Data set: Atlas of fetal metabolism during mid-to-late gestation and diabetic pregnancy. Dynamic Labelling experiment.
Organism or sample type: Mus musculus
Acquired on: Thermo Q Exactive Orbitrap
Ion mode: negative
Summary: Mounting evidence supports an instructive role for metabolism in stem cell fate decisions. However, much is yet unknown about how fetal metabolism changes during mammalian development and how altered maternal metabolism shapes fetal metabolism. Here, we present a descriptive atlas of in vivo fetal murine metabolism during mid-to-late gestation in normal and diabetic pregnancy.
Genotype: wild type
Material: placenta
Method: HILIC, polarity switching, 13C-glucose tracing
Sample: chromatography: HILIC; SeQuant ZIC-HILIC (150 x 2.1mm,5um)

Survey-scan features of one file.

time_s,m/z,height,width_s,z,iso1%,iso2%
469,171.9590,2.2e4,20,-,-,-
469,348.1399,2.0e4,13,-,-,-
469,377.9819,1.9e4,13,-,-,-
469,138.9400,1.7e4,32,-,-,-
469,381.2019,1.6e4,49,-,-,-
469,208.9846,1.4e4,16,-,-,-
473,103.0386,1.6e5,27,-,-,-
473,138.0270,7.8e4,16,-,-,-
473,121.0005,5.0e4,13,-,-,-
473,304.0338,4.5e4,24,-,-,-
473,216.1342,4.1e4,13,-,-,-
473,302.0847,3.3e4,13,-,-,-
473,571.0798,2.6e4,13,-,-,-
473,244.9048,2.2e4,20,-,-,-
473,230.0213,2.2e4,23,-,-,-
473,383.1182,1.7e4,23,-,-,-
473,166.0452,1.4e4,29,-,-,-
476,345.0093,1.2e5,20,-,-,-
476,337.0544,1.2e5,20,-,-,-
476,313.0434,8.6e4,17,-,-,-
476,239.0334,8.5e4,20,-,-,-
476,294.0487,7.6e4,24,-,-,-
476,138.9998,4.5e4,13,-,-,-
476,448.1112,3.5e4,30,-,-,-
476,366.9914,3.2e4,17,-,-,-
476,280.0207,2.4e4,17,-,-,-
476,242.0776,1.5e4,16,-,-,-
476,246.1450,1.4e4,17,-,-,-
480,272.0023,1.5e5,13,-,-,-
480,233.0768,1.4e5,23,-,-,-
480,293.9842,1.4e5,13,-,-,-
480,253.9916,1.0e5,13,-,-,-
480,194.9046,9.6e4,39,-,-,-
480,130.0608,7.6e4,17,-,-,-
480,181.0164,7.2e4,10,-,-,-
480,426.1604,6.6e4,17,-,-,-
480,861.0720,5.4e4,13,-,-,-
480,246.9673,3.3e4,17,-,-,-
480,455.1526,2.5e4,13,-,-,-
480,425.1287,2.3e4,30,-,-,-
